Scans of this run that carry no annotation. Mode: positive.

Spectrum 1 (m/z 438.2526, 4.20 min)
87.0448 7
89.0620 79
102.0709 10
133.0868 100
144.0779 14
145.0194 6
166.0920 11
177.1133 42
196.0870 8
221.1415 7
233.0709 10
284.1399 6
393.2159 8

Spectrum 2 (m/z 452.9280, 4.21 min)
87.0470 11
89.0619 96
110.0742 11
133.0874 100
134.0910 19
144.0773 31
152.0617 15
166.0926 17
174.0725 13
177.1118 63
178.1164 11
188.1034 13
196.0862 15
221.1380 16
233.0706 15
277.1013 10
437.2311 12
450.3003 9

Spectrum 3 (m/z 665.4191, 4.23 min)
73.0288 4
86.0966 5
87.0464 7
89.0612 62
90.0647 5
102.0694 14
120.0833 5
124.0823 5
129.1066 7
131.0704 6
133.0865 100
134.0920 6
136.0751 4
144.0791 36
146.0950 8
155.0999 19
157.0931 4
166.0920 34
175.0980 9
177.1133 74
188.1042 9
199.1255 4
210.1229 5
221.1379 20
243.1525 4
265.1672 9
523.2751 4
551.3105 4
569.3203 4
622.0258 5
657.3622 4

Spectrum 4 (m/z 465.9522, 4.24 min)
73.0303 9
89.0617 87
90.0634 8
102.0686 19
124.0810 10
131.0728 11
133.0864 100
139.0526 17
144.0780 36
166.0903 8
174.0732 10
177.1131 61
188.1055 17
218.1017 10
221.1377 17
251.0812 9
349.1797 9

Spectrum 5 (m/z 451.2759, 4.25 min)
89.0612 14
102.0694 5
128.0714 16
133.0867 11
177.1144 3
255.2189 4
273.2242 5
430.3307 100
431.3367 62
432.3451 7
435.1411 4
449.2869 3

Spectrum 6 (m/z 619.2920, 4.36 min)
125.9928 3
269.9364 4
289.9448 7
290.9272 3
291.9397 5
309.9509 4
329.9575 3
331.9531 12
351.9622 9
353.9604 4
371.9699 3
373.9633 4
391.9734 4
393.9714 24
395.9663 6
413.9779 11
415.9718 14
455.9888 18
457.9844 4
475.9955 17
477.9899 38
478.9832 3
540.0058 100
541.0098 8
558.0202 30

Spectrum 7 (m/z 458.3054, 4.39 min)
70.0667 16
86.0991 12
110.0722 15
132.1034 10
138.0675 5
166.0629 18
167.0683 4
178.1360 6
183.1500 30
184.1555 4
211.1463 21
223.1567 22
234.1255 20
235.1242 4
245.1873 6
251.1515 100
252.1548 15
261.1344 6
279.1445 5
291.2220 3
319.2105 6
324.2253 4
342.2403 4
346.2234 8
364.2348 70
365.2373 14
376.1985 35
377.1958 5
432.3017 4
433.2911 5

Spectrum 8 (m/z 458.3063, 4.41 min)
70.0684 10
86.0980 15
110.0723 21
132.1061 5
166.0622 34
167.0658 4
178.1352 4
183.1504 30
190.1302 6
207.1579 4
211.1490 18
223.1582 25
233.1373 6
234.1251 27
235.1292 7
251.1509 100
252.1560 14
261.1387 10
279.1439 7
308.1948 6
319.2133 5
364.2348 58
365.2381 13
376.1991 35
377.2036 10

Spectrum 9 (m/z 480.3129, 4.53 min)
304.1179 3
380.3330 19
381.3399 7
382.3473 100
383.3502 39
384.3590 4
398.3414 10
478.2892 4

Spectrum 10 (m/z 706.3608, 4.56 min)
129.1024 4
398.1867 6
457.1946 3
458.2088 100
459.2115 33
460.2109 6
582.2770 10
644.0070 5
703.2709 25
704.2815 8
706.3597 51

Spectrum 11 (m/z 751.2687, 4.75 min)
69.0353 12
113.0616 32
120.0808 13
121.0674 7
129.0529 11
155.0320 4
277.0621 5
284.1438 8
295.0754 34
296.0827 4
297.0809 5
312.1358 15
355.1333 5
359.0386 27
360.0407 5
361.0475 6
377.0479 19
378.0524 7
426.1877 5
444.1269 22
445.1316 8
446.1229 5
507.2479 5
595.2251 100
596.2281 33
597.2253 15

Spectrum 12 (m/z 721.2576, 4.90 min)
69.0356 8
113.0613 29
120.0818 4
129.1018 4
136.0786 5
147.1015 3
156.0123 4
195.0604 4
200.1461 3
217.1673 4
245.1659 3
265.0669 43
266.0705 4
267.0816 3
270.1335 5
284.1476 5
312.1367 5
329.0272 63
330.0298 6
331.0417 6
347.0409 10
414.1158 34
414.2016 9
415.1157 11
416.1153 4
530.1799 9
565.2159 100
566.2151 30
567.2151 24
568.2287 4

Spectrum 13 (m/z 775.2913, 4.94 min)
84.0852 2
86.0995 2
113.0602 2
129.1016 3
157.0493 2
431.2815 2
529.2242 3
530.2303 3
573.2134 21
574.2168 7
575.2273 2
586.2354 2
657.2729 2
699.9109 3
701.2545 38
702.2547 21
703.2650 8
704.2648 2
745.2783 4
747.2959 3
775.2900 100

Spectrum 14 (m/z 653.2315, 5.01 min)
86.0974 5
98.0073 8
113.0612 5
125.0369 9
143.0462 8
153.1002 10
183.1143 5
197.0940 100
198.0970 14
225.0877 31
245.0056 5
250.1044 21
250.1572 6
251.1086 11
294.0892 20
479.1795 8
527.2432 5
596.2087 12
601.3371 5
606.2840 12
607.2781 5

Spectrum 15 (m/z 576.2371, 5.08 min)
113.0601 3
120.0812 6
138.0386 10
140.0539 42
169.0809 8
171.0962 53
195.0597 18
197.0756 100
198.0776 5
245.1289 3
250.1604 45
251.1625 7
266.1328 17
268.1491 98
269.0943 3
269.1530 7
276.1412 4
285.1968 36
286.1989 3
294.1289 5
296.1432 29
375.2065 9
392.2341 8
410.2434 22

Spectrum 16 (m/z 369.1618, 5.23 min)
91.0559 7
98.0075 52
99.0112 4
126.0372 4
156.0488 100
157.0524 13
158.0445 4
187.0916 18
188.0943 3
213.0701 39
214.0712 7
250.1604 20
268.1707 8
284.1435 10
355.2672 7

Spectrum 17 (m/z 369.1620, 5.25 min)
91.0562 4
98.0074 43
99.0088 5
105.0718 4
117.0712 9
126.0388 5
156.0488 100
157.0518 8
187.0919 12
213.0712 33
214.0713 7
250.1605 18
251.1660 5
268.1679 7
284.1432 10
355.2611 4

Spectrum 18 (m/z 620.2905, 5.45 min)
167.1191 19
195.1134 8
269.9386 5
287.9486 4
289.9443 9
290.9283 3
291.9368 4
329.9595 5
331.9539 11
349.9658 3
351.9621 9
353.9519 5
373.9667 4
393.9714 17
395.9680 5
413.9797 14
415.9732 11
455.9902 19
457.9858 7
475.9941 18
477.9895 35
478.9897 4
540.0079 100
541.0094 12
558.0160 40
559.0210 4

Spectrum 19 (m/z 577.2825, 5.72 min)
142.9402 20
311.1273 100
312.1302 13
313.1249 5

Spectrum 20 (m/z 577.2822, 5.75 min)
142.9403 24
311.1276 100
312.1304 15
313.1263 5
329.1379 3

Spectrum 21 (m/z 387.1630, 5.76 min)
136.9226 100
138.9182 5
154.9332 62
156.9327 3
172.9444 36
190.9546 20
243.1675 5
305.1098 16
323.1190 15
325.2531 3
341.1295 30
343.1331 3
359.1432 8

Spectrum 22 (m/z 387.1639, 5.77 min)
136.9227 100
138.9193 6
154.9335 61
172.9436 41
190.9542 18
192.8821 6
225.1564 3
261.1770 4
305.1109 15
306.1161 4
323.1204 16
324.1218 4
341.1292 26
342.1302 4
359.1419 7

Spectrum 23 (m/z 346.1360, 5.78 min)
120.9275 3
136.9228 100
138.9193 4
154.9332 49
156.9326 4
172.9440 32
190.9558 21
243.1605 4
261.1759 3
305.1150 5
323.1184 4
341.1278 7

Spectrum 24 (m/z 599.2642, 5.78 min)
142.9400 18
259.2060 5
311.1273 100
312.1308 15
313.1248 8
329.1358 4
599.2598 6

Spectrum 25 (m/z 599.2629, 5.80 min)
133.0876 5
142.9400 20
177.1136 3
259.2053 4
311.1275 100
312.1308 18
313.1259 12
329.1371 5
599.2619 8

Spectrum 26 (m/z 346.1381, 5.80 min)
136.9224 100
154.9333 72
155.9327 4
172.9436 29
174.9394 3
190.9529 17
225.1546 5
243.1666 7
305.1112 9
323.1178 5
341.1312 9

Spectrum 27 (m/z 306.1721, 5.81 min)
136.9221 100
154.9331 53
172.9441 29
190.9546 20
244.1696 5

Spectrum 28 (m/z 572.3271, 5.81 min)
89.0621 5
102.0705 4
120.9582 39
133.0865 6
136.9226 4
142.9403 23
147.0811 4
154.9303 3
173.1001 4
259.2073 5
289.1454 56
290.1509 6
311.0849 5
311.1271 100
349.1849 4
522.3080 6
522.8103 3
525.2896 3

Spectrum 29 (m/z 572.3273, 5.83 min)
89.0611 5
120.9581 28
133.0871 4
136.9221 5
138.9675 3
142.9393 19
147.0815 4
289.1450 55
290.1499 7
305.1519 3
311.1266 100
329.1362 4
522.3084 9
522.8144 9

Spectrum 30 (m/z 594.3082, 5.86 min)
142.9410 13
311.1268 100
312.1303 14
313.1248 3
329.1385 3
544.3229 8
544.8241 4

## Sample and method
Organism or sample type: Homo sapiens
MS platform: maXis
Preparation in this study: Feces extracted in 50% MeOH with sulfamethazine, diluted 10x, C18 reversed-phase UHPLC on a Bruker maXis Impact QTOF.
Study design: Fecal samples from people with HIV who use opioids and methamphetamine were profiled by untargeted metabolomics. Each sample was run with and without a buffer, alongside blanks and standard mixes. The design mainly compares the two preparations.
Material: feces
Method: C18 RP-UHPLC, Bruker maXis Impact
Clinical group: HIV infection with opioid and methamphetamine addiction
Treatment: with buffer
Extract: 50% methanol
Dataset: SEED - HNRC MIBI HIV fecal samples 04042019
